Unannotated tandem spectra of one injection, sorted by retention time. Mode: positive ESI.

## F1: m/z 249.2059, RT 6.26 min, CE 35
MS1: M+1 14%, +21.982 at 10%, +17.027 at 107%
231.090/5 174.955/7 174.050/4 173.007/100 117.032/13 114.992/29 101.086/5

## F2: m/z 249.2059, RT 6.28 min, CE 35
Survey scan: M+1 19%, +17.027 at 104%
230.958/7 175.002/7 173.963/3 173.000/100 117.098/12 114.932/32 101.089/4

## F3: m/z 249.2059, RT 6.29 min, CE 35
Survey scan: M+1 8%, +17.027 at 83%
231.050/5 174.943/7 173.936/4 172.973/100 117.097/13 114.971/31 101.078/6

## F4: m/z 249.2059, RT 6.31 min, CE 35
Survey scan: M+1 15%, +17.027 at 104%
230.978/7 206.900/2 175.033/7 174.040/4 172.998/100 117.024/12 114.971/34 100.953/5

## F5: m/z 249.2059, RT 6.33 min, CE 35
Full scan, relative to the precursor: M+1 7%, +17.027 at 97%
231.121/5 175.162/6 172.999/100 117.112/12 114.986/31 100.968/5

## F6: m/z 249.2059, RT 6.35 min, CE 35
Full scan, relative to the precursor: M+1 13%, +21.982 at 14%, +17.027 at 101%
230.922/6 175.094/5 172.975/100 117.090/13 114.948/30 101.030/6

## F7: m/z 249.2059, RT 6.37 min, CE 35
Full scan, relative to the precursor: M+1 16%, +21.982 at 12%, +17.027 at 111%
231.016/6 174.984/8 174.107/7 172.982/100 117.116/14 114.993/34 101.112/7

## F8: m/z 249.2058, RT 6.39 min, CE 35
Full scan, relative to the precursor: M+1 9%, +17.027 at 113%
230.947/6 175.117/5 174.195/3 173.010/100 117.078/13 115.079/33 101.016/7

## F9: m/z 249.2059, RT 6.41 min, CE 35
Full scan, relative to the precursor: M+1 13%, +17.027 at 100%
230.961/6 175.062/7 174.047/4 173.031/100 117.039/13 114.982/34 101.071/5

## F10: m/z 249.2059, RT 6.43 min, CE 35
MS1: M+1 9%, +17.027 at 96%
231.108/5 175.119/6 173.011/100 117.125/11 115.013/37 101.082/5

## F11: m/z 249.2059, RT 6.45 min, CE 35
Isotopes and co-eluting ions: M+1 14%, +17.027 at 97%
230.966/6 174.892/6 173.977/5 173.017/100 117.158/10 114.933/34 100.956/6

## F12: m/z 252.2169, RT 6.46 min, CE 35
235.008/12 233.970/4 233.005/3 210.911/3 209.932/2 208.080/8 207.059/100 197.092/2 175.059/5 174.039/2 172.941/2

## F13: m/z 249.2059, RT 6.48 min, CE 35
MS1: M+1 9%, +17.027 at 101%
230.978/7 175.203/7 174.144/6 173.040/100 117.109/12 115.080/31 101.086/5

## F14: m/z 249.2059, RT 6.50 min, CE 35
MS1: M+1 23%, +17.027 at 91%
231.087/3 206.979/2 175.018/5 174.027/6 173.018/100 116.983/13 115.046/30 100.977/6

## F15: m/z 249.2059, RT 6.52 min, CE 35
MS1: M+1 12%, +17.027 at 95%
230.892/6 174.961/5 174.067/5 172.983/100 117.062/11 114.961/30 101.067/5

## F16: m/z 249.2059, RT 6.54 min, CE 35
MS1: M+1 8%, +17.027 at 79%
230.887/6 175.073/7 174.138/4 172.997/100 116.994/12 115.031/36 101.020/7

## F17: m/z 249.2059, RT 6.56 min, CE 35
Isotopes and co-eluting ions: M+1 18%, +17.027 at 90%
230.975/5 175.023/7 172.973/100 117.034/13 114.976/34 101.042/6

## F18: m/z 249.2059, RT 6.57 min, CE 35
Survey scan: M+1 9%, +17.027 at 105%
231.055/4 175.036/5 174.218/5 173.016/100 117.034/14 115.085/30

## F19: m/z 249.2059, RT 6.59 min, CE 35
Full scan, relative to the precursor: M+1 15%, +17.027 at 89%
231.020/6 175.089/6 173.045/100 117.045/12 114.941/29 101.056/5

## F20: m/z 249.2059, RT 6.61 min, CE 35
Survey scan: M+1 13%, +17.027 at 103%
231.012/6 174.968/7 173.951/4 172.963/100 117.028/12 115.067/32 101.119/7

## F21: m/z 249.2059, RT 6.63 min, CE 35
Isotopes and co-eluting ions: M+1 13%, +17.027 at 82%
231.115/5 175.138/8 173.050/100 117.071/15 114.959/31 101.043/6

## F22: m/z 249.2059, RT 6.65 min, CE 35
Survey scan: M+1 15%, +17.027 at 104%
231.022/5 175.015/7 174.188/4 172.964/100 132.907/2 117.071/12 114.973/34

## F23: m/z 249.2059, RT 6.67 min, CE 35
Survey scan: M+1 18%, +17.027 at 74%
230.904/6 175.008/6 173.975/3 172.947/100 117.070/12 115.110/36 100.992/7

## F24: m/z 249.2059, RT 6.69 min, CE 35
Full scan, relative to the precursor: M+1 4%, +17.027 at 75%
231.065/4 174.967/6 173.970/3 172.963/100 117.105/12 114.958/32 101.012/6

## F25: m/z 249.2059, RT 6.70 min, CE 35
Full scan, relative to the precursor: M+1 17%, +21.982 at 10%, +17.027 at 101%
231.034/7 175.014/7 173.934/4 172.983/100 117.020/12 115.056/34 101.092/5

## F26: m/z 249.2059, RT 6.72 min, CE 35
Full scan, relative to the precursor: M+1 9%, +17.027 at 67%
230.920/5 175.081/5 174.053/5 173.005/100 117.016/12 114.969/33 101.027/5

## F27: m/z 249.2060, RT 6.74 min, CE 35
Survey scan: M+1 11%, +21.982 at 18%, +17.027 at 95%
230.941/6 175.049/5 174.166/6 172.969/100 116.995/11 114.923/34 101.048/5

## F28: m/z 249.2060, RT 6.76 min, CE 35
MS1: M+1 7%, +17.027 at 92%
230.947/5 175.114/6 173.048/100 117.092/11 114.915/34 100.954/6

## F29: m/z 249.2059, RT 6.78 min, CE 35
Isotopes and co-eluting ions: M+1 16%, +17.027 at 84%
230.929/5 174.968/7 174.095/5 172.994/100 117.039/11 114.972/33 101.087/5

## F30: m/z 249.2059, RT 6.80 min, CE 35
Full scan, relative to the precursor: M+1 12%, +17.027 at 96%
231.158/4 175.124/7 174.185/4 173.038/100 132.996/2 116.941/14 114.956/35 101.036/7

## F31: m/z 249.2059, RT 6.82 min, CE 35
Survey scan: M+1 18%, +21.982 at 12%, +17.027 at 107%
230.974/6 174.921/7 174.047/4 173.016/100 117.019/13 114.977/36 101.025/6

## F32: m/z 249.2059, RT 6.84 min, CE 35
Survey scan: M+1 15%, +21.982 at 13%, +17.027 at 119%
230.989/5 175.061/7 173.023/100 116.992/14 114.980/34 100.971/7

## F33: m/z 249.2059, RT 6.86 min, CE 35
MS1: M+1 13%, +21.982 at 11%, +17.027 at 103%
231.109/5 175.002/8 174.004/4 172.965/100 116.941/16 114.971/31 101.082/6

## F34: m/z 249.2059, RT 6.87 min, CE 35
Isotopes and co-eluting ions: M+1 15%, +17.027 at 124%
230.837/6 175.050/6 174.012/3 172.945/100 116.994/15 115.020/34 101.034/5

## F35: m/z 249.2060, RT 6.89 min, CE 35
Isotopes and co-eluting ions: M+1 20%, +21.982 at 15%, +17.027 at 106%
230.928/6 175.072/6 174.172/3 172.970/100 116.950/12 115.066/32 101.049/5

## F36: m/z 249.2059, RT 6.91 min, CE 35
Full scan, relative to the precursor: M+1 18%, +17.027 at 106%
230.911/6 175.012/7 174.138/6 172.985/100 117.034/11 114.968/35 101.002/7

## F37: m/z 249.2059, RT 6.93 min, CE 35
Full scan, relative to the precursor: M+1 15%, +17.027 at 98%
231.119/6 175.080/7 174.144/3 172.990/100 117.005/12 114.935/34 101.056/6

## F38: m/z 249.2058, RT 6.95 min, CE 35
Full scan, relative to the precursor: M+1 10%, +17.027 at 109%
231.023/4 174.995/9 174.013/5 172.966/100 132.951/2 116.929/14 114.975/36 100.977/7

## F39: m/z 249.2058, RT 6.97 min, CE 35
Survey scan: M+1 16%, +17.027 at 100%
231.034/5 175.025/8 173.948/5 172.992/100 117.083/9 114.963/33 100.984/7

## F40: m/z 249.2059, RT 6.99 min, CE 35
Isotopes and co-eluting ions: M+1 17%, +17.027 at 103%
230.894/6 175.091/5 173.028/100 116.968/14 114.941/31 101.043/5

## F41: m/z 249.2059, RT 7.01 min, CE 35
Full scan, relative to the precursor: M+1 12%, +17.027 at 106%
230.944/5 175.078/7 174.067/4 173.002/100 116.985/13 115.000/34 101.094/5

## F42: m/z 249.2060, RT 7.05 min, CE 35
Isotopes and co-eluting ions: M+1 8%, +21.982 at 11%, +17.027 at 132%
231.003/6 175.106/4 173.013/100 117.054/13 114.968/34 101.060/5

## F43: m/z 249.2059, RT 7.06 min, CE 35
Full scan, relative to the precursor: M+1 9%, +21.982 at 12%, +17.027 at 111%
231.006/7 175.002/5 174.208/4 173.047/100 117.153/9 114.966/34 100.917/6

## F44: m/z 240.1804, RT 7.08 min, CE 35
196.107/6 195.087/100

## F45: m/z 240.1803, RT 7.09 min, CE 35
196.112/6 195.061/100

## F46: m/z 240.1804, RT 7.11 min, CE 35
196.113/6 195.098/100

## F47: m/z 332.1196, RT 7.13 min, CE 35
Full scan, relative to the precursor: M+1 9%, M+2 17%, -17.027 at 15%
313.696/51 296.908/100 289.056/3 287.021/3 223.125/37

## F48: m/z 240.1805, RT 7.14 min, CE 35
196.072/5 195.076/100

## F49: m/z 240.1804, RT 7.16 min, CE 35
196.072/3 195.098/100

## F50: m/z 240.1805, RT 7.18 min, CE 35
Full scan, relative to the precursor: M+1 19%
196.156/7 195.105/100

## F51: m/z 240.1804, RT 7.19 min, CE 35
196.119/5 195.042/100

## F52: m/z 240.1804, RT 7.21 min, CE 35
196.084/6 195.077/100

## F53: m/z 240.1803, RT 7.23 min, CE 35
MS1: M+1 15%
196.148/4 195.059/100

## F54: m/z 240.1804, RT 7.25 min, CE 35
196.116/5 195.086/100

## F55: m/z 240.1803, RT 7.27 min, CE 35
196.192/6 195.039/100 133.119/2

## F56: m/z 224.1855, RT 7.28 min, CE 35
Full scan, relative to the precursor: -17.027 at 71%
209.033/8 208.076/6 207.061/100 197.152/3

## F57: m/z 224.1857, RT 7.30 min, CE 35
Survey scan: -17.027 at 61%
209.052/7 208.016/8 207.001/100

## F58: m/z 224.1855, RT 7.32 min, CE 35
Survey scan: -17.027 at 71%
208.996/6 208.067/6 207.044/100 197.200/3

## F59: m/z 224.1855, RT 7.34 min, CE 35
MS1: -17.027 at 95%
208.984/7 208.012/6 207.016/100 197.045/2

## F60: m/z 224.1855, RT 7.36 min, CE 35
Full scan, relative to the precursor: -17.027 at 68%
209.032/5 208.060/5 207.062/100 197.050/3

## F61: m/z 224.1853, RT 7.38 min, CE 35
209.002/6 208.057/4 207.048/100 197.077/2

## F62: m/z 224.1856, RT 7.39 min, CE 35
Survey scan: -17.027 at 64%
208.995/7 207.973/6 207.032/100 197.201/3

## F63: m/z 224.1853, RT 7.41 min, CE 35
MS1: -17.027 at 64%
209.012/5 208.071/5 207.091/100 197.173/3

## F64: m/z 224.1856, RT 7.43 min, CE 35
209.026/4 208.077/4 207.075/100 197.168/2

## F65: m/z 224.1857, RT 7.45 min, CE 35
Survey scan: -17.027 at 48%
208.965/4 208.064/5 207.054/100 197.021/3

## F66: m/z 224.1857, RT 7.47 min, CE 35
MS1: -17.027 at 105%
209.034/4 208.091/3 207.077/100 197.094/3

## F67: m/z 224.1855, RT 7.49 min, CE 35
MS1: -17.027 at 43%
209.048/4 208.070/5 207.074/100 197.096/2

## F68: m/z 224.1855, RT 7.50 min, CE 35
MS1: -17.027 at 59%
209.099/4 208.079/4 207.090/100 197.229/3

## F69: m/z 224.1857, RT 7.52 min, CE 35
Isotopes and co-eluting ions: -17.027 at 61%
209.069/4 208.086/5 207.053/100 197.239/2

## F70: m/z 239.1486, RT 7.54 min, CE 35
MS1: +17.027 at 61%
221.185/5 195.116/40 193.092/7 177.007/17 151.099/8 134.163/6 133.038/100 89.044/38

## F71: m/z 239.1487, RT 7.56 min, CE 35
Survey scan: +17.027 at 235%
221.104/6 195.086/38 193.044/6 177.121/19 151.170/9 134.082/7 133.037/100 90.094/2 89.067/43

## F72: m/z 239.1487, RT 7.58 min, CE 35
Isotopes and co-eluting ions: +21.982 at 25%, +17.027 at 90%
221.085/5 195.098/30 193.084/5 178.042/2 177.103/21 151.173/9 134.046/6 133.032/100 90.043/2 88.956/43

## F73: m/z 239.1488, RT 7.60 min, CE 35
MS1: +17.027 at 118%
221.071/6 195.111/24 193.201/4 176.977/23 151.092/9 134.097/8 132.996/100 89.076/45

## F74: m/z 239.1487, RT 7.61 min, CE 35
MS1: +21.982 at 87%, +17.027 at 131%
221.014/5 195.108/23 193.068/3 177.007/22 151.198/10 134.052/7 133.016/100 90.038/2 89.075/48

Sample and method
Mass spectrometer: LTQ-FT (Thermo Fisher Scientific)
Sample: blank or medium control
Dataset: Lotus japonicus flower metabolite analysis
